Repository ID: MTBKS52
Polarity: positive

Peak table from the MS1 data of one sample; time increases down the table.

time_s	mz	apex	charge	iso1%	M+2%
430	487.310	5.2e1	-	-	-
430	692.312	3.5e1	-	-	-
430	695.348	3.3e1	-	-	-
430	1091.407	3.0e1	-	-	-
430	382.139	1.6e1	-	-	-
430	813.249	1.5e1	-	-	-
430	115.973	1.5e1	-	-	-
430	213.143	7.8e1	-	-	-
430	367.165	6.7e1	-	-	-
430	365.125	6.1e1	-	-	-
430	267.062	3.9e1	-	-	-
430	475.317	1.7e1	-	-	-
431	133.103	4.5e1	-	-	-
431	281.087	2.4e1	-	-	-
432	557.133	3.7e1	-	-	-
433	111.990	2.0e1	-	-	-
433	297.214	1.8e1	-	-	-
433	112.962	1.7e1	-	-	-
434	130.970	6.5e1	-	-	-
434	130.009	1.6e1	-	-	-
435	141.966	3.9e1	-	-	-
435	156.965	1.8e1	-	-	-
435	110.021	2.2e1	-	-	-
436	139.988	1.8e1	-	-	-
436	184.984	1.7e1	-	-	-
437	100.514	1.7e1	-	-	-
437	171.988	1.3e1	-	-	-
438	128.955	5.7e1	-	-	-
438	115.968	1.8e1	-	-	-
438	549.097	1.6e1	-	-	-
439	111.987	2.3e1	-	-	-
439	158.007	3.0e1	-	-	-
439	102.018	2.0e1	-	-	-
440	112.962	1.3e1	-	-	-
441	158.003	3.5e1	-	-	-
441	169.979	1.6e1	-	-	-
441	186.957	4.5e1	-	-	-
441	154.992	2.6e1	-	-	-
442	141.962	4.5e1	-	-	-
443	226.178	5.2e1	-	-	-
